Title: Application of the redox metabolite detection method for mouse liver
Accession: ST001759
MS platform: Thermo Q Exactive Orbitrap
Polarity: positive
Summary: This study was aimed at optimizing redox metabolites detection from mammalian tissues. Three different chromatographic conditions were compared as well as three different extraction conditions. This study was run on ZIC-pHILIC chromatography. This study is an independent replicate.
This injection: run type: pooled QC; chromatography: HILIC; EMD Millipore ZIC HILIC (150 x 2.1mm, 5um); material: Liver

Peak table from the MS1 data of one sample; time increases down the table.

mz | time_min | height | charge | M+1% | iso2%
256.055 | 2.62 | 6.3e4 | - | - | -
182.190 | 2.62 | 6.1e4 | - | - | -
86.060 | 2.62 | 5.9e4 | - | - | -
252.123 | 2.62 | 5.5e4 | - | - | -
185.165 | 2.62 | 5.1e4 | - | - | -
274.201 | 2.64 | 2.0e5 | - | - | -
117.139 | 2.64 | 5.4e4 | - | - | -
221.125 | 2.67 | 1.5e5 | - | - | -
221.024 | 2.67 | 1.0e5 | - | - | -
810.752 | 2.67 | 6.6e4 | - | - | -
254.115 | 2.69 | 7.5e4 | - | - | -
428.373 | 2.69 | 5.0e4 | - | - | -
132.102 | 2.69 | 4.5e4 | - | - | -
172.097 | 2.69 | 4.3e4 | - | - | -
326.377 | 2.72 | 1.4e5 | - | - | -
198.053 | 2.72 | 1.0e5 | - | - | -
900.800 | 2.72 | 8.7e4 | - | - | -
243.097 | 2.72 | 8.1e4 | - | - | -
167.081 | 2.72 | 7.9e4 | - | - | -
221.196 | 2.72 | 7.0e4 | - | - | -
834.753 | 2.72 | 6.3e4 | - | - | -
184.181 | 2.72 | 6.1e4 | - | - | -
203.183 | 2.72 | 4.3e4 | - | - | -
174.992 | 2.72 | 3.5e4 | - | - | -
407.269 | 2.74 | 2.5e5 | - | - | -
255.065 | 2.74 | 1.6e5 | - | - | -
932.858 | 2.74 | 7.4e4 | - | - | -
354.285 | 2.74 | 4.8e4 | - | - | -
400.254 | 2.74 | 4.7e4 | - | - | -
265.180 | 2.74 | 4.2e4 | - | - | -
139.112 | 2.74 | 3.4e4 | - | - | -
298.346 | 2.77 | 2.5e5 | 1 | 23 | -
193.041 | 2.77 | 1.2e5 | - | - | -
221.036 | 2.77 | 1.0e5 | - | - | -
621.439 | 2.77 | 5.9e4 | - | - | -
256.263 | 2.77 | 4.9e4 | - | - | -
146.060 | 2.77 | 4.8e4 | - | - | -
614.483 | 2.77 | 4.4e4 | - | - | -
229.032 | 2.77 | 4.3e4 | - | - | -
226.159 | 2.77 | 3.4e4 | - | - | -
